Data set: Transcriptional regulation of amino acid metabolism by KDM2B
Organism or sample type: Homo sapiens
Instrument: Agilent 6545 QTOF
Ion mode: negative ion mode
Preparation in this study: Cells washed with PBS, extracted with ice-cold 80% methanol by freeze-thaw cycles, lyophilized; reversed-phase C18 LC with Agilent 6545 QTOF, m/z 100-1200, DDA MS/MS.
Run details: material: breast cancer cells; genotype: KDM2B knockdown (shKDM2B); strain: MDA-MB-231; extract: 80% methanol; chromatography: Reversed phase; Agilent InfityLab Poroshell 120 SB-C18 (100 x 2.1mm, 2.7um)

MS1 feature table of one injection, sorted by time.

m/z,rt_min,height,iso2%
259.1301,5.91,2.8e5,-
245.1025,5.91,1.5e5,-
220.0293,5.93,7.4e4,-
255.0874,5.94,4.4e4,-
257.0490,5.94,4.1e4,-
525.1661,5.99,4.3e4,-
130.0160,6.01,4.1e4,-
452.1676,6.01,4.9e4,-
642.3217,6.02,7.0e4,-
336.1563,6.07,1.1e5,-
422.1580,6.08,3.0e5,3
131.0336,6.09,7.6e4,-
318.1094,6.09,3.4e4,-
235.0222,6.10,5.3e4,-
126.0005,6.10,5.2e4,-
243.0868,6.10,4.5e4,-
169.9907,6.11,8.6e4,-
206.0452,6.12,9.2e4,-
352.1608,6.13,2.1e5,3
102.9553,6.13,1.0e5,-
320.1288,6.13,5.2e4,-
293.1507,6.17,1.7e5,-
327.1347,6.17,4.9e4,-
252.0871,6.19,1.3e5,-
190.0178,6.19,5.1e4,-
145.0493,6.20,2.6e5,-
356.1833,6.20,4.1e4,-
243.1712,6.20,7.7e4,-
127.0752,6.20,4.6e4,-
188.0217,6.20,3.9e4,-
274.9863,6.22,9.7e4,-
197.0420,6.23,1.2e5,-
235.0794,6.23,7.3e4,-
232.0465,6.23,4.8e4,-
293.1142,6.24,1.1e5,-
411.1264,6.24,7.4e4,-
207.0290,6.24,5.6e4,-
208.0310,6.24,3.4e4,-
201.0762,6.25,1.2e5,-
98.0233,6.25,5.5e4,-
382.5506,6.27,5.2e4,-
130.9913,6.29,6.7e4,-
905.4757,6.30,1.1e5,18
219.5622,6.31,2.8e5,-
235.0223,6.31,6.6e4,-
251.9382,6.33,7.3e4,-
189.9308,6.34,5.7e4,-
518.2238,6.34,3.4e4,-
287.1252,6.35,4.1e4,-
172.0971,6.38,4.3e4,-
232.1189,6.41,2.0e5,-
278.1245,6.41,1.0e5,-
268.0955,6.41,4.6e4,-
146.0811,6.41,3.5e4,-
299.1167,6.41,3.4e4,-
131.0336,6.44,7.2e4,-
130.9913,6.46,7.1e4,-
205.8391,6.46,6.5e4,-
339.1024,6.48,9.3e4,-
164.8350,6.49,9.7e4,-
699.3194,6.50,1.5e5,-
199.0605,6.50,4.0e4,-
166.0136,6.51,3.4e4,-
784.1513,6.52,2.0e5,-
500.3094,6.53,8.9e4,-
191.9315,6.53,3.4e4,-
302.1505,6.54,1.3e5,-
295.1121,6.56,3.6e4,-
102.9553,6.57,8.4e4,-
103.9187,6.58,5.0e4,-
599.3524,6.59,6.8e4,-
630.7867,6.60,8.5e4,-
356.0924,6.61,7.6e4,7
243.0868,6.61,6.4e4,-
190.0179,6.66,4.9e4,-
228.0427,6.67,4.9e4,-
706.2185,6.67,4.9e4,12
182.8958,6.69,5.9e4,-
684.3753,6.69,3.7e4,-
101.0229,6.70,1.3e5,-
144.9906,6.70,1.0e5,-
812.3235,6.70,5.4e4,11
254.0671,6.70,5.4e4,-
188.0921,6.71,2.2e5,-
303.1084,6.72,3.4e4,-
396.1871,6.73,2.0e5,-
316.1874,6.74,5.6e4,-
680.3147,6.75,6.7e4,-
402.1342,6.75,3.3e4,-
131.0336,6.77,7.0e4,-
144.9906,6.78,1.1e5,-
527.2814,6.79,6.3e4,-
231.0867,6.81,3.7e4,-
154.0134,6.81,4.6e4,-
363.1114,6.81,4.0e4,24
687.3274,6.81,4.0e4,-
231.0500,6.84,4.0e4,-
200.0377,6.84,3.8e4,-
130.9913,6.86,7.5e4,-
331.1403,6.87,5.3e4,-
607.2583,6.87,1.1e5,11
270.0252,6.87,6.9e4,-
243.0868,6.87,5.9e4,-
234.0256,6.88,7.4e4,-
170.8321,6.90,6.0e4,-
131.0336,6.92,7.1e4,-
233.0428,6.94,5.4e4,-
190.0180,6.95,4.8e4,-
215.0916,6.96,3.0e5,-
241.1188,6.96,1.4e5,-
472.2417,6.97,6.4e4,-
185.0269,6.98,2.2e5,-
229.1078,6.99,1.0e5,-
257.1027,6.99,5.9e4,-
158.0811,7.04,2.2e5,-
239.0748,7.04,4.5e4,-
189.9308,7.04,5.0e4,-
385.2464,7.04,5.0e4,-
505.1983,7.05,1.0e5,-
300.1929,7.06,1.8e5,-
362.1763,7.09,2.6e5,5
599.3522,7.09,1.1e5,6
145.0495,7.11,1.0e5,-
357.2147,7.11,3.8e4,-
764.8384,7.12,2.9e5,-
130.9913,7.12,7.8e4,-
190.0179,7.12,4.8e4,-
279.1481,7.16,7.7e4,39
295.1121,7.16,4.1e4,-
455.2521,7.17,8.0e4,-
719.3445,7.18,7.9e4,-
178.9769,7.18,4.5e4,-
168.8352,7.18,4.0e4,-
120.0440,7.19,3.6e4,-
440.2143,7.24,1.9e5,4
252.0871,7.25,2.3e5,-
585.2198,7.25,2.1e5,5
205.9315,7.26,6.7e4,-
339.1021,7.28,4.9e4,-
241.1188,7.29,2.5e5,-
243.0868,7.30,4.0e4,-
135.0439,7.31,4.4e4,-
626.3992,7.31,3.9e4,-
164.8350,7.31,1.3e5,-
239.0591,7.31,1.1e5,-
399.2721,7.31,4.7e4,-
271.1186,7.31,4.0e4,-
131.0699,7.32,1.4e5,-
716.3116,7.32,3.5e4,-
317.1240,7.33,8.6e4,-
323.0702,7.33,4.3e4,-
344.1830,7.33,3.4e4,-
747.3350,7.35,3.5e4,-
103.9188,7.36,4.0e4,-
189.9308,7.38,5.6e4,-
247.0283,7.38,3.7e4,-
159.0070,7.39,9.0e4,-
605.2618,7.39,4.7e4,-
126.9999,7.40,4.0e4,-
271.0212,7.41,3.6e4,-
316.1874,7.43,8.2e4,-
239.0923,7.43,4.5e4,-
581.7374,7.46,1.7e5,-
131.0700,7.48,2.1e5,-
158.9775,7.48,1.0e5,-
546.2176,7.48,1.1e5,-
717.8735,7.48,3.6e4,-
285.1706,7.49,1.2e5,-
375.1657,7.49,8.2e4,-
226.9944,7.50,1.4e5,-
358.1986,7.50,6.2e4,-
716.8124,7.50,5.8e4,-
221.9460,7.51,2.8e5,-
339.1020,7.51,5.5e4,-
172.0970,7.51,4.6e4,-
435.2246,7.54,4.9e4,-
273.0983,7.56,1.7e5,-
277.1559,7.56,1.5e5,-
164.9264,7.60,8.5e4,-
187.0602,7.61,1.3e5,-
170.9863,7.61,4.0e4,-
231.0500,7.63,6.0e4,-
189.9308,7.63,5.3e4,-
780.8501,7.64,1.8e5,-
334.1774,7.64,5.2e4,-
289.0115,7.64,4.2e4,-
176.9972,7.64,9.0e4,-
351.1022,7.67,1.0e5,-
277.0497,7.67,8.3e4,-
481.2134,7.68,1.3e5,-
588.2902,7.68,5.5e4,45
484.2396,7.69,1.9e5,5
127.0752,7.69,4.1e4,-
392.1827,7.70,2.3e5,-
192.0658,7.70,1.9e5,-
164.9263,7.71,8.8e4,-
231.0501,7.72,7.6e4,-
225.1126,7.72,3.9e4,-
163.0412,7.73,4.5e4,-
586.2518,7.73,4.3e4,-
206.0326,7.73,4.1e4,-
334.9974,7.73,3.6e4,-
276.9918,7.74,8.0e4,-
339.1018,7.74,7.0e4,-
103.9188,7.74,3.8e4,-
207.0117,7.75,1.2e5,-
202.0376,7.75,4.9e4,-
373.2090,7.77,2.0e5,-
159.0070,7.77,1.2e5,-
364.1884,7.77,3.8e4,-
355.0732,7.78,1.5e5,-
667.1902,7.78,1.3e5,-
433.0162,7.78,1.0e5,19
874.8804,7.78,9.2e4,-
379.0974,7.78,9.2e4,-
172.0967,7.78,8.0e4,-
190.0178,7.78,5.3e4,-
401.0787,7.78,5.2e4,-
188.0217,7.78,4.5e4,-
417.0445,7.78,3.8e4,-
478.0130,7.78,3.6e4,-
431.0703,7.78,3.6e4,-
396.0867,7.78,3.5e4,-
522.2390,7.79,2.9e5,-
275.0577,7.79,7.6e4,-
277.0498,7.80,9.3e4,-
815.3791,7.82,6.0e4,-
301.1292,7.82,3.9e4,-
271.1186,7.82,3.4e4,-
950.5404,7.83,6.0e4,-
973.5417,7.84,4.0e4,-
329.1602,7.85,4.5e4,-
275.1041,7.86,1.3e5,-
165.0546,7.86,1.1e5,-
441.2279,7.87,1.4e5,31
451.2569,7.87,6.2e4,-
371.2303,7.87,3.7e4,-
962.9078,7.90,4.5e4,-
328.2245,7.90,3.8e4,-
130.9913,7.92,8.2e4,-
313.1324,7.92,7.7e4,-
165.0203,7.94,5.7e4,-
227.1283,7.94,3.9e4,-
223.8485,7.95,5.4e4,-
229.1078,7.96,9.4e4,-
801.3784,7.96,4.7e4,-
164.8350,7.98,1.2e5,-
911.4843,7.98,3.6e4,23
186.1125,8.00,2.1e5,-
229.8816,8.00,5.7e4,-
103.9188,8.00,4.0e4,-
295.0758,8.01,4.4e4,-
333.1195,8.02,6.4e4,-
428.1422,8.04,4.9e4,38
686.2819,8.05,1.7e5,8
239.0924,8.05,4.3e4,-
380.1655,8.05,3.9e4,-
846.3713,8.08,2.0e5,-
182.9874,8.08,7.7e4,-
366.1490,8.09,6.0e4,-
179.0339,8.11,5.9e4,-
189.9308,8.12,5.4e4,-
210.9991,8.13,8.7e4,-
331.0220,8.13,4.6e4,-
206.0816,8.13,4.4e4,-
271.0007,8.14,3.8e4,-
597.3321,8.17,5.3e4,-
247.1184,8.18,1.4e5,-
473.2256,8.18,1.0e5,-
479.1971,8.18,5.9e4,-
805.8351,8.20,4.4e4,-
426.1896,8.21,3.8e4,-
527.2153,8.23,1.8e5,6
449.2407,8.24,1.1e5,-
346.1807,8.27,5.3e4,-
165.0374,8.27,4.3e4,-
521.2103,8.27,4.3e4,-
199.0970,8.28,1.0e5,-
164.9264,8.28,8.8e4,-
242.9896,8.28,3.4e4,-
164.0340,8.29,8.1e4,-
287.1137,8.29,6.4e4,-
311.1401,8.30,1.1e5,-
196.0241,8.30,4.3e4,-
223.0192,8.31,1.2e5,-
285.0007,8.31,6.3e4,-
323.0702,8.31,4.3e4,-
362.2090,8.32,9.0e4,-
133.0109,8.32,3.6e4,-
236.9987,8.32,4.1e4,-
159.0070,8.33,1.2e5,-
144.0441,8.33,4.7e4,-
179.0137,8.33,4.0e4,-
223.0241,8.37,2.0e5,-
165.0180,8.37,8.7e4,-
174.0232,8.37,7.8e4,-
242.9897,8.38,3.7e4,-
302.9907,8.40,3.8e4,-
371.0595,8.40,3.8e4,-
684.2741,8.44,3.5e4,-
257.1027,8.45,1.2e5,-
179.0137,8.45,3.5e4,-
780.8869,8.46,3.7e4,-
164.8350,8.47,1.1e5,-
273.1347,8.47,7.8e4,-
458.1056,8.47,7.0e4,10
243.0867,8.47,4.8e4,-
130.9913,8.48,9.3e4,-
523.2506,8.48,5.7e4,-
321.0569,8.48,4.3e4,-
238.9947,8.48,3.3e4,-
776.8095,8.50,9.7e4,-
103.9188,8.52,3.5e4,-
126.9999,8.56,4.2e4,-
393.1916,8.58,3.4e4,46
271.0008,8.59,5.1e4,-
573.1160,8.60,6.3e4,18
330.2035,8.60,3.6e4,-
131.0124,8.61,7.6e4,-
359.1715,8.61,4.9e4,-
157.0858,8.61,4.3e4,-
201.0221,8.61,4.2e4,-
281.0454,8.61,3.5e4,-
469.2675,8.62,9.7e4,-
267.0101,8.62,5.0e4,-
792.8770,8.64,1.4e5,-
313.0317,8.64,3.9e4,-
244.9850,8.65,1.9e5,-
158.9775,8.65,1.2e5,-
303.0276,8.65,3.5e4,-
347.1348,8.66,1.2e5,-
321.0176,8.66,4.6e4,-
295.9313,8.66,4.6e4,-
242.9896,8.66,3.5e4,-
239.0531,8.67,1.3e5,-
297.9284,8.67,3.5e4,-
130.9913,8.67,1.0e5,-
270.9911,8.67,6.5e4,-
180.9881,8.68,1.2e5,-
333.0183,8.68,6.2e4,-
206.0326,8.68,3.3e4,-
348.1924,8.69,9.2e4,-
231.0500,8.69,7.8e4,-
281.0055,8.69,3.6e4,-
358.1985,8.69,3.5e4,-
188.9970,8.70,5.3e4,-
379.0869,8.72,1.1e5,-
236.0922,8.73,2.5e5,-
759.1820,8.73,2.1e5,18
342.2396,8.73,1.5e5,-
302.9909,8.74,3.4e4,-
314.2089,8.75,4.2e4,-
407.2071,8.75,3.5e4,-
197.0813,8.75,3.3e4,-
267.0515,8.76,1.3e5,-
168.0292,8.76,4.6e4,-
257.1027,8.77,1.3e5,-
347.1348,8.78,2.0e5,-
224.9181,8.79,1.3e5,-
986.9638,8.79,9.3e4,-
330.2035,8.80,5.2e4,-
190.0178,8.83,3.8e4,-
270.1169,8.85,4.8e4,-
372.2142,8.86,4.5e4,-
223.0192,8.88,1.4e5,-
267.0105,8.88,4.7e4,-
364.1884,8.89,2.6e5,3
566.3103,8.89,1.4e5,8
458.1055,8.90,8.6e4,12
274.0609,8.90,3.8e4,-
164.9264,8.90,9.7e4,-
721.2974,8.91,4.7e4,13
724.8986,8.91,4.7e4,-
173.0443,8.92,7.8e4,-
92.9942,8.92,7.3e4,-
336.9933,8.92,4.2e4,-
281.0449,8.92,3.9e4,-
122.0314,8.92,3.8e4,-
166.0136,8.93,6.2e4,-
229.1078,8.96,1.1e5,-
93.0063,8.96,7.3e4,-
222.0767,8.96,3.5e4,-
374.2114,8.99,1.7e5,5
237.0345,8.99,6.6e4,-
274.1119,8.99,5.9e4,-
256.1551,8.99,5.8e4,-
185.0809,8.99,4.4e4,-
662.3333,9.00,3.9e4,-
303.0076,9.01,4.5e4,-
227.0918,9.02,2.6e5,-
164.9262,9.02,8.8e4,-
479.1971,9.02,7.1e4,-
188.9323,9.02,4.7e4,-
137.0232,9.04,1.8e5,-
287.1137,9.04,4.1e4,-
173.0810,9.06,8.9e4,-
192.9886,9.07,1.1e5,-
293.0067,9.07,9.8e4,-
169.8329,9.07,3.4e4,-
315.1448,9.08,8.2e4,-
